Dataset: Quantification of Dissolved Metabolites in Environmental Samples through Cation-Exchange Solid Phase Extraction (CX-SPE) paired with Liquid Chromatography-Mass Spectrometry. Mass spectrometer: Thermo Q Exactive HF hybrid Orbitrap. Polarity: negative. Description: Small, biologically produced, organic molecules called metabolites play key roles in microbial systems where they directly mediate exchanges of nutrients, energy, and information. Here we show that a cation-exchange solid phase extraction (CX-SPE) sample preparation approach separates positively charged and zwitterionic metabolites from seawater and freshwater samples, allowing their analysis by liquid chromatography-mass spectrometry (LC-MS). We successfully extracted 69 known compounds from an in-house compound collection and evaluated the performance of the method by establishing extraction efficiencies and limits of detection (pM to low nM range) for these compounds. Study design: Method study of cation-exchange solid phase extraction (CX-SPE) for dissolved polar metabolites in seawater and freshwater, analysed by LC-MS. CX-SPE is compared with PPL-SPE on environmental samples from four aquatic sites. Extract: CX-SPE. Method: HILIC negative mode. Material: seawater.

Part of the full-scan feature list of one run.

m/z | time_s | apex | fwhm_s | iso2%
329.125 | 622 | 3.8e4 | 14 | -
101.023 | 623 | 9.7e4 | 16 | -
173.083 | 624 | 2.7e5 | 4 | -
200.094 | 624 | 2.4e5 | 5 | -
189.078 | 624 | 2.2e5 | 16 | -
97.040 | 624 | 2.1e5 | 6 | -
146.072 | 624 | 2.0e5 | 14 | -
172.062 | 624 | 1.9e5 | 6 | -
88.987 | 624 | 1.9e5 | 3 | -
148.952 | 624 | 1.9e5 | 205 | -
202.073 | 624 | 1.9e5 | 7 | -
198.078 | 624 | 1.9e5 | 10 | -
119.024 | 624 | 1.8e5 | 5 | -
114.019 | 624 | 1.7e5 | 16 | -
201.077 | 624 | 1.7e5 | 15 | -
111.019 | 624 | 1.6e5 | 6 | -
72.992 | 624 | 1.4e5 | 4 | -
185.083 | 624 | 1.4e5 | 7 | -
216.089 | 624 | 1.4e5 | 5 | -
108.056 | 624 | 1.4e5 | 15 | -
225.090 | 624 | 1.4e5 | 6 | -
184.062 | 624 | 1.4e5 | 22 | -
88.003 | 624 | 1.4e5 | 5 | -
190.073 | 624 | 1.3e5 | 16 | -
160.062 | 624 | 1.3e5 | 6 | -
228.089 | 624 | 1.3e5 | 8 | -
127.050 | 624 | 1.3e5 | 6 | -
178.062 | 624 | 1.3e5 | 4 | -
151.062 | 624 | 1.2e5 | 6 | -
84.019 | 624 | 1.2e5 | 12 | -
87.019 | 624 | 1.2e5 | 6 | -
174.067 | 624 | 1.1e5 | 5 | -
110.024 | 624 | 1.1e5 | 4 | -
128.034 | 624 | 1.1e5 | 11 | -
199.007 | 624 | 1.1e5 | 4 | -
154.062 | 624 | 1.0e5 | 40 | -
158.072 | 624 | 1.0e5 | 5 | -
164.046 | 624 | 1.0e5 | 10 | -
346.872 | 624 | 9.8e4 | 14 | -
165.078 | 624 | 9.7e4 | 5 | -
239.106 | 624 | 9.2e4 | 8 | -
191.094 | 624 | 8.8e4 | 9 | -
141.030 | 624 | 8.6e4 | 7 | -
193.073 | 624 | 8.4e4 | 14 | -
149.083 | 624 | 8.4e4 | 5 | -
200.058 | 624 | 8.4e4 | 9 | -
164.082 | 624 | 8.0e4 | 31 | -
100.003 | 624 | 7.9e4 | 5 | -
138.030 | 624 | 7.9e4 | 23 | -
255.101 | 624 | 7.7e4 | 6 | -
115.003 | 624 | 7.6e4 | 41 | -
139.051 | 624 | 7.5e4 | 7 | -
94.040 | 624 | 7.4e4 | 6 | -
110.071 | 624 | 7.3e4 | 5 | -
176.083 | 624 | 7.2e4 | 11 | -
199.062 | 624 | 7.1e4 | 8 | -
243.100 | 624 | 7.1e4 | 15 | -
95.060 | 624 | 6.9e4 | 8 | -
188.094 | 624 | 6.9e4 | 14 | -
137.046 | 624 | 6.8e4 | 4 | -
112.040 | 624 | 6.6e4 | 5 | -
158.035 | 624 | 6.5e4 | 13 | -
215.056 | 624 | 6.4e4 | 10 | -
126.030 | 624 | 6.3e4 | 7 | -
61.027 | 624 | 6.2e4 | 32 | -
241.085 | 624 | 6.1e4 | 9 | -
146.054 | 624 | 5.7e4 | 14 | -
199.073 | 624 | 5.6e4 | 16 | -
224.094 | 624 | 5.3e4 | 12 | -
217.073 | 624 | 5.2e4 | 16 | -
135.019 | 624 | 5.0e4 | 12 | -
141.066 | 624 | 4.7e4 | 5 | -
226.073 | 624 | 4.6e4 | 13 | -
124.001 | 624 | 4.5e4 | 30 | -
176.046 | 624 | 4.3e4 | 14 | -
154.087 | 624 | 4.1e4 | 111 | -
203.056 | 624 | 4.0e4 | 10 | -
215.068 | 624 | 3.6e4 | 20 | -
108.995 | 625 | 4.1e4 | 33 | -
116.071 | 625 | 3.9e4 | 22 | -
167.053 | 626 | 8.9e4 | 12 | -
94.997 | 626 | 4.6e4 | 12 | -
212.130 | 627 | 6.8e4 | 14 | -
114.935 | 628 | 1.3e5 | 4 | -
85.028 | 629 | 2.7e5 | 17 | -
165.040 | 629 | 8.5e4 | 19 | -
61.017 | 629 | 6.1e4 | 13 | -
211.074 | 629 | 5.8e4 | 16 | -
76.987 | 629 | 5.7e4 | 8 | -
115.014 | 629 | 3.8e4 | 13 | -
108.039 | 630 | 7.4e4 | 9 | -
115.050 | 630 | 4.1e4 | 24 | -
227.097 | 631 | 6.2e4 | 25 | -
142.040 | 631 | 5.3e4 | 15 | -
122.071 | 631 | 4.2e4 | 14 | -
115.029 | 631 | 4.1e4 | 11 | -
122.024 | 632 | 3.5e4 | 5 | -
78.966 | 633 | 2.4e5 | 604 | -
155.059 | 633 | 1.7e5 | 19 | -
188.057 | 633 | 5.9e4 | 17 | -
61.004 | 636 | 6.2e4 | 10 | -
61.001 | 637 | 2.3e5 | 6 | -
94.963 | 638 | 3.9e4 | 9 | -
312.012 | 639 | 1.1e5 | 162 | -
158.126 | 639 | 4.0e4 | 5 | -
114.935 | 640 | 1.6e5 | 16 | -
61.027 | 640 | 6.5e4 | 7 | -
167.053 | 641 | 7.5e4 | 12 | -
116.928 | 644 | 1.8e5 | 32 | -
111.019 | 644 | 1.6e5 | 21 | -
137.035 | 644 | 1.4e5 | 47 | -
125.035 | 644 | 1.3e5 | 23 | -
228.070 | 644 | 1.1e5 | 7 | -
179.057 | 644 | 1.1e5 | 6 | -
96.008 | 644 | 1.1e5 | 40 | -
152.046 | 644 | 9.9e4 | 18 | -
84.019 | 644 | 9.7e4 | 20 | -
135.056 | 644 | 9.4e4 | 28 | -
127.050 | 644 | 8.9e4 | 18 | -
227.092 | 644 | 8.8e4 | 29 | -
162.078 | 644 | 8.2e4 | 14 | -
140.046 | 644 | 6.7e4 | 26 | -
212.133 | 644 | 6.7e4 | 15 | -
153.030 | 644 | 5.6e4 | 6 | -
155.046 | 644 | 5.6e4 | 9 | -
94.040 | 644 | 5.3e4 | 20 | -
126.030 | 644 | 5.0e4 | 9 | -
227.105 | 644 | 5.0e4 | 22 | -
148.062 | 644 | 4.9e4 | 19 | -
109.051 | 644 | 4.1e4 | 8 | -
297.154 | 644 | 4.0e4 | 26 | -
126.019 | 644 | 3.9e4 | 5 | -
112.051 | 644 | 3.8e4 | 12 | -
149.083 | 644 | 3.8e4 | 8 | -
218.068 | 644 | 3.7e4 | 8 | -
135.044 | 644 | 3.6e4 | 12 | -
133.040 | 645 | 9.2e4 | 14 | -
204.089 | 645 | 7.6e4 | 23 | -
150.030 | 645 | 6.5e4 | 30 | -
180.077 | 645 | 4.7e4 | 19 | -
93.045 | 645 | 4.1e4 | 39 | -
210.059 | 646 | 1.9e5 | 20 | -
61.116 | 646 | 1.6e5 | 11 | -
158.046 | 646 | 8.9e4 | 9 | -
212.018 | 646 | 8.1e4 | 85 | -
94.962 | 646 | 5.8e4 | 123 | -
142.040 | 646 | 5.6e4 | 13 | -
242.105 | 646 | 4.9e4 | 9 | -
131.045 | 646 | 4.2e4 | 12 | -
329.125 | 646 | 3.7e4 | 14 | -
95.024 | 647 | 2.7e5 | 13 | -
175.062 | 647 | 2.6e5 | 13 | -
124.051 | 647 | 2.6e5 | 51 | -
93.008 | 647 | 1.8e5 | 9 | -
149.046 | 647 | 1.7e5 | 9 | -
177.078 | 647 | 1.6e5 | 12 | -
96.056 | 647 | 1.5e5 | 13 | -
116.024 | 647 | 1.2e5 | 11 | -
76.987 | 647 | 1.1e5 | 6 | -
201.078 | 647 | 9.6e4 | 7 | -
161.083 | 647 | 9.2e4 | 20 | -
228.089 | 647 | 9.1e4 | 16 | -
94.004 | 647 | 8.3e4 | 12 | -
104.024 | 647 | 8.2e4 | 8 | -
119.061 | 647 | 7.9e4 | 17 | -
188.057 | 647 | 7.7e4 | 24 | -
230.105 | 647 | 6.9e4 | 5 | -
167.053 | 647 | 6.4e4 | 39 | -
199.074 | 647 | 6.2e4 | 18 | -
170.046 | 647 | 5.7e4 | 19 | -
79.029 | 647 | 5.1e4 | 20 | -
176.082 | 647 | 4.9e4 | 8 | -
176.057 | 647 | 4.8e4 | 19 | -
141.030 | 647 | 4.7e4 | 13 | -
117.045 | 647 | 4.6e4 | 14 | -
185.046 | 647 | 4.6e4 | 35 | -
113.060 | 647 | 4.2e4 | 56 | -
141.066 | 647 | 4.2e4 | 8 | -
152.082 | 647 | 3.8e4 | 12 | -
158.035 | 647 | 3.6e4 | 16 | -
68.024 | 647 | 3.5e4 | 8 | -
89.013 | 648 | 1.1e5 | 7 | -
61.017 | 648 | 8.7e4 | 10 | -
88.039 | 648 | 7.1e4 | 17 | -
237.090 | 648 | 5.7e4 | 41 | -
61.036 | 648 | 4.8e4 | 12 | -
417.976 | 648 | 4.0e4 | 27 | -
99.044 | 648 | 3.7e4 | 34 | -
155.035 | 649 | 5.0e4 | 15 | -
94.997 | 649 | 3.8e4 | 8 | -
123.067 | 649 | 3.6e4 | 12 | -
61.001 | 650 | 2.9e5 | 9 | -
138.019 | 650 | 1.7e5 | 105 | -
143.034 | 650 | 1.1e5 | 10 | -
182.047 | 650 | 3.8e4 | 9 | -
127.896 | 650 | 3.5e4 | 24 | -
300.905 | 651 | 4.2e4 | 23 | -
94.996 | 652 | 5.5e4 | 62 | -
145.061 | 652 | 3.7e4 | 8 | -
95.024 | 653 | 2.8e5 | 9 | -
99.019 | 653 | 2.3e5 | 20 | -
108.019 | 653 | 2.2e5 | 7 | -
65.997 | 653 | 2.1e5 | 23 | -
94.029 | 653 | 1.4e5 | 103 | -
134.072 | 653 | 1.2e5 | 5 | -
76.003 | 653 | 1.0e5 | 15 | -
120.019 | 653 | 8.3e4 | 10 | -
159.030 | 653 | 5.1e4 | 20 | -
115.014 | 653 | 4.8e4 | 19 | -
121.059 | 653 | 4.1e4 | 31 | -
61.017 | 654 | 9.1e4 | 11 | -
212.131 | 654 | 8.1e4 | 11 | -
116.006 | 654 | 7.5e4 | 13 | -
61.027 | 654 | 7.1e4 | 14 | -
82.960 | 654 | 4.1e4 | 14 | -
114.935 | 655 | 1.1e5 | 11 | -
115.050 | 656 | 4.4e4 | 24 | -
124.001 | 656 | 4.2e4 | 12 | -
61.002 | 658 | 1.2e5 | 5 | -
207.992 | 658 | 7.2e4 | 10 | -
98.035 | 659 | 7.2e4 | 25 | -
61.116 | 659 | 1.9e5 | 7 | -
114.004 | 659 | 8.8e4 | 7 | -
229.018 | 659 | 6.9e4 | 8 | -
267.073 | 660 | 7.8e4 | 25 | -
125.899 | 660 | 6.4e4 | 56 | -
145.983 | 661 | 4.6e4 | 30 | -
61.116 | 663 | 1.5e5 | 7 | -
212.130 | 663 | 6.5e4 | 7 | -
227.086 | 663 | 5.8e4 | 22 | -
189.041 | 663 | 5.3e4 | 50 | -
200.986 | 665 | 9.1e4 | 15 | -
268.925 | 665 | 4.8e4 | 8 | -
215.094 | 665 | 4.2e4 | 20 | -
157.086 | 665 | 3.9e4 | 40 | -
96.984 | 666 | 2.3e5 | 456 | -
233.924 | 666 | 1.4e5 | 122 | -
155.946 | 667 | 2.4e5 | 200 | -
141.000 | 667 | 1.4e5 | 64 | -
114.935 | 667 | 1.3e5 | 10 | -
183.008 | 667 | 6.9e4 | 6 | -
224.094 | 667 | 5.5e4 | 14 | -
268.902 | 667 | 4.4e4 | 21 | -
122.975 | 667 | 4.4e4 | 6 | -
203.056 | 667 | 3.6e4 | 29 | -
66.009 | 668 | 2.2e5 | 7 | -
226.109 | 668 | 4.2e4 | 23 | -
98.966 | 668 | 3.6e4 | 11 | -
115.029 | 669 | 3.9e4 | 21 | -
94.997 | 670 | 5.4e4 | 24 | -
233.155 | 670 | 3.7e4 | 9 | -
74.961 | 670 | 3.6e4 | 15 | -
140.985 | 671 | 3.5e4 | 35 | -
190.991 | 672 | 5.2e4 | 20 | -
370.870 | 672 | 3.5e4 | 7 | -
234.922 | 673 | 1.0e5 | 147 | -
156.951 | 673 | 4.2e4 | 46 | -
217.072 | 674 | 4.0e4 | 31 | -
198.954 | 674 | 3.9e4 | 28 | -
199.062 | 675 | 5.1e4 | 20 | -
176.082 | 675 | 4.3e4 | 29 | -
230.105 | 675 | 4.1e4 | 30 | -
93.045 | 675 | 3.7e4 | 12 | -
255.100 | 675 | 3.7e4 | 18 | -
61.027 | 676 | 7.1e4 | 19 | -
364.890 | 676 | 3.8e4 | 35 | -
188.094 | 677 | 4.8e4 | 42 | -
78.973 | 678 | 5.1e4 | 107 | -
136.936 | 679 | 7.2e4 | 82 | -
212.132 | 679 | 6.6e4 | 33 | -
215.033 | 679 | 5.3e4 | 10 | -
113.023 | 679 | 4.2e4 | 12 | -
311.902 | 679 | 4.0e4 | 20 | -
292.892 | 680 | 1.2e5 | 55 | -
350.045 | 680 | 6.4e4 | 7 | -
94.040 | 680 | 4.2e4 | 30 | -
395.005 | 680 | 3.8e4 | 13 | -
122.024 | 680 | 3.7e4 | 13 | -
138.066 | 681 | 1.8e5 | 10 | -
185.046 | 681 | 5.4e4 | 8 | -
373.024 | 682 | 1.1e5 | 20 | -
129.018 | 683 | 4.0e4 | 33 | -
95.984 | 684 | 4.6e4 | 12 | -
91.039 | 685 | 3.5e4 | 13 | -
227.093 | 686 | 6.7e4 | 17 | -
124.001 | 686 | 4.5e4 | 119 | -
61.017 | 687 | 1.1e5 | 12 | -
104.034 | 689 | 2.9e5 | 15 | -
137.940 | 689 | 1.9e5 | 55 | -
61.005 | 689 | 4.4e4 | 23 | -
196.054 | 689 | 3.8e4 | 49 | -
61.002 | 690 | 1.5e5 | 3 | -
212.016 | 690 | 6.0e4 | 24 | -
139.032 | 690 | 5.0e4 | 33 | -
203.056 | 690 | 4.0e4 | 14 | -
160.949 | 690 | 3.5e4 | 40 | -
61.010 | 691 | 4.4e4 | 12 | -
104.024 | 692 | 4.0e4 | 7 | -
115.014 | 693 | 3.9e4 | 30 | -
114.935 | 695 | 1.0e5 | 5 | -
329.125 | 696 | 4.3e4 | 45 | -
139.937 | 696 | 3.8e4 | 36 | -
61.027 | 697 | 5.7e4 | 31 | -
96.959 | 698 | 2.8e5 | 79 | -
61.001 | 699 | 2.7e5 | 6 | -
300.905 | 699 | 8.3e4 | 58 | -
168.058 | 699 | 3.7e4 | 46 | -
226.109 | 699 | 3.6e4 | 20 | -
110.035 | 700 | 2.7e5 | 24 | -
108.019 | 700 | 2.0e5 | 7 | -
65.997 | 700 | 1.8e5 | 21 | -
93.008 | 700 | 1.7e5 | 15 | -
149.046 | 700 | 1.7e5 | 20 | -
177.078 | 700 | 1.6e5 | 25 | -
173.046 | 700 | 1.6e5 | 81 | -
69.008 | 700 | 1.3e5 | 5 | -
184.062 | 700 | 1.1e5 | 10 | -
76.003 | 700 | 1.1e5 | 9 | -
134.072 | 700 | 1.1e5 | 12 | -
114.935 | 700 | 1.1e5 | 14 | -
201.078 | 700 | 9.6e4 | 11 | -
140.046 | 700 | 9.0e4 | 17 | -
191.057 | 700 | 8.3e4 | 19 | -
76.987 | 700 | 7.6e4 | 22 | -
146.055 | 700 | 6.7e4 | 6 | -
94.004 | 700 | 6.4e4 | 4 | -
135.030 | 700 | 6.3e4 | 7 | -
151.051 | 700 | 6.1e4 | 8 | -
104.024 | 700 | 6.0e4 | 4 | -
178.062 | 700 | 6.0e4 | 9 | -
211.074 | 700 | 5.5e4 | 50 | -
137.046 | 700 | 5.4e4 | 27 | -
193.073 | 700 | 5.3e4 | 38 | -
117.045 | 700 | 5.0e4 | 10 | -
182.047 | 700 | 4.6e4 | 9 | -
199.062 | 700 | 4.6e4 | 12 | -
169.052 | 700 | 4.3e4 | 14 | -
153.030 | 700 | 3.7e4 | 18 | -
155.036 | 700 | 3.6e4 | 19 | -
229.084 | 700 | 3.5e4 | 12 | -
126.030 | 701 | 3.7e4 | 18 | -
101.060 | 703 | 1.5e5 | 201 | -
227.082 | 703 | 5.8e4 | 28 | -
174.962 | 704 | 1.0e5 | 157 | -
61.996 | 705 | 2.5e5 | 4 | -
146.045 | 705 | 1.0e5 | 17 | -
267.073 | 706 | 4.8e4 | 20 | -
176.082 | 706 | 4.3e4 | 27 | -
117.045 | 706 | 4.1e4 | 4 | -
61.036 | 708 | 7.3e4 | 34 | -
61.027 | 708 | 5.8e4 | 27 | -
428.851 | 709 | 4.9e4 | 68 | -
98.966 | 710 | 3.7e4 | 54 | -
76.987 | 712 | 5.3e4 | 12 | -
176.046 | 712 | 3.8e4 | 16 | -
94.996 | 713 | 5.5e4 | 62 | -
172.071 | 713 | 4.9e4 | 20 | -
117.045 | 713 | 4.9e4 | 8 | -
135.019 | 713 | 4.7e4 | 15 | -
258.922 | 713 | 4.3e4 | 28 | -
188.094 | 713 | 4.3e4 | 23 | -
156.951 | 713 | 3.6e4 | 24 | -
82.960 | 713 | 3.5e4 | 22 | -
212.132 | 714 | 6.8e4 | 42 | -
84.027 | 714 | 6.7e4 | 8 | -
200.057 | 714 | 5.4e4 | 23 | -
146.054 | 714 | 3.6e4 | 7 | -
310.903 | 714 | 1.4e5 | 53 | -
94.924 | 714 | 3.9e4 | 13 | -
78.958 | 715 | 4.4e4 | 44 | -
311.902 | 715 | 4.2e4 | 28 | -
198.954 | 715 | 4.2e4 | 13 | -
171.102 | 715 | 3.5e4 | 16 | -
76.003 | 716 | 5.2e4 | 10 | -
110.984 | 716 | 4.4e4 | 34 | -
156.944 | 717 | 1.5e5 | 176 | -
241.085 | 717 | 4.6e4 | 27 | -
61.001 | 718 | 2.7e5 | 3 | -
341.110 | 718 | 1.0e5 | 35 | -
212.018 | 718 | 7.0e4 | 136 | -
127.896 | 718 | 3.9e4 | 56 | -
248.054 | 718 | 3.6e4 | 6 | -
406.869 | 718 | 3.5e4 | 56 | -
194.940 | 719 | 1.6e5 | 136 | -
132.029 | 720 | 1.4e5 | 19 | -
141.000 | 720 | 1.2e5 | 16 | -
61.027 | 721 | 6.2e4 | 14 | -
227.078 | 721 | 5.8e4 | 39 | -
170.996 | 722 | 1.9e5 | 64 | -
61.996 | 723 | 2.8e5 | 8 | -
111.970 | 723 | 1.2e5 | 5 | -
256.915 | 724 | 4.9e4 | 76 | -
160.949 | 724 | 3.5e4 | 11 | -
229.018 | 725 | 2.3e5 | 13 | -
114.935 | 726 | 1.2e5 | 23 | -
243.100 | 726 | 5.5e4 | 84 | -
114.004 | 726 | 4.9e4 | 10 | -
66.009 | 727 | 2.2e5 | 4 | -
111.055 | 727 | 1.9e5 | 8 | -
121.040 | 727 | 1.8e5 | 4 | -
